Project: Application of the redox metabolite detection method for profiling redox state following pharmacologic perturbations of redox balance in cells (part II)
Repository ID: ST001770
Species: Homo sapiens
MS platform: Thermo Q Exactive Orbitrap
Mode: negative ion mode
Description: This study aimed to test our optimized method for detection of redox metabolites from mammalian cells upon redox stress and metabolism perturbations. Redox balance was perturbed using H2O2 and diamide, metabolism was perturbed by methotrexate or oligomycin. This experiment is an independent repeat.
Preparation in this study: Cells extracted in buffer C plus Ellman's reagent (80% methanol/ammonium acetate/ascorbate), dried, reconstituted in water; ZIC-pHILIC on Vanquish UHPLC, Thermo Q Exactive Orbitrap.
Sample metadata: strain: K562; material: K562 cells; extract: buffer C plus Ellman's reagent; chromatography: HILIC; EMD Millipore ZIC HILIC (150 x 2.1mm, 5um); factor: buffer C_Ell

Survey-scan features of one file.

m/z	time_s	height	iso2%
578.814	1118	6.5e4	-
417.856	1118	6.5e4	-
311.891	1118	6.5e4	-
505.835	1118	6.4e4	-
356.885	1118	6.3e4	-
458.827	1118	6.2e4	-
523.820	1118	6.1e4	-
409.867	1118	5.9e4	-
333.899	1118	5.9e4	-
518.850	1118	5.8e4	-
684.781	1118	5.8e4	-
538.821	1118	5.7e4	-
96.970	1120	2.2e5	-
117.019	1120	1.6e5	-
439.863	1120	9.2e4	-
80.965	1122	2.1e5	-
91.022	1124	8.4e5	-
94.981	1124	7.8e5	-
99.009	1124	1.1e5	-
555.809	1124	6.1e4	-
266.929	1126	3.3e5	-
138.020	1126	2.2e5	-
228.916	1126	9.5e4	-
226.018	1126	8.5e4	-
983.677	1128	3.3e5	-
222.915	1128	2.3e5	-
370.873	1128	1.2e5	-
281.248	1128	1.1e5	-
239.060	1128	8.6e4	-
228.920	1131	4.9e5	-
686.781	1131	3.0e5	-
164.978	1131	2.8e5	-
82.974	1131	2.1e5	-
306.922	1131	1.7e5	-
332.901	1131	1.1e5	-
454.353	1131	1.1e5	-
240.950	1131	9.9e4	-
145.984	1133	1.0e6	-
188.930	1133	5.2e5	-
164.964	1133	4.3e5	-
269.928	1133	3.4e5	-
294.887	1133	3.0e5	-
102.990	1133	2.8e5	-
614.804	1133	2.8e5	-
548.828	1133	2.4e5	-
372.894	1133	2.4e5	-
482.871	1133	2.3e5	-
394.853	1133	1.6e5	-
227.202	1133	1.5e5	-
224.916	1133	1.5e5	-
378.887	1133	1.3e5	-
237.932	1133	1.2e5	-
264.908	1133	1.1e5	-
442.865	1134	5.6e5	-
771.748	1135	1.1e6	-
652.791	1135	8.6e5	-
970.687	1135	6.2e5	-
526.828	1135	6.1e5	-
310.935	1135	6.0e5	-
877.712	1135	5.5e5	-
908.710	1135	5.0e5	-
233.155	1135	2.4e5	-
654.790	1135	1.7e5	-
228.947	1135	1.5e5	-
223.028	1135	1.4e5	-
368.885	1136	4.9e5	-
633.297	1136	3.3e5	-
666.282	1136	2.8e5	-
696.774	1136	1.5e5	-
791.744	1137	1.0e6	-
484.850	1137	7.9e5	-
897.709	1137	7.3e5	-
453.850	1137	6.0e5	-
864.723	1137	5.4e5	-
613.301	1137	3.6e5	-
686.281	1137	3.5e5	-
580.313	1137	3.2e5	-
202.953	1137	2.9e5	-
343.897	1137	2.6e5	-
296.919	1137	2.2e5	-
468.855	1137	1.3e5	-
315.401	1137	1.1e5	-
335.398	1137	1.1e5	-
296.908	1138	7.8e5	-
683.443	1138	2.3e5	-
738.761	1139	9.9e5	-
401.370	1139	9.0e5	-
204.971	1139	7.9e5	-
376.907	1139	5.0e5	-
844.727	1139	5.0e5	-
480.853	1139	4.7e5	-
825.732	1139	4.4e5	-
228.942	1139	3.9e5	-
171.960	1139	2.9e5	-
270.929	1139	1.6e5	-
362.891	1139	1.6e5	-
402.884	1139	1.4e5	-
644.785	1139	1.2e5	-
296.919	1139	1.1e5	-
692.786	1140	8.2e4	-
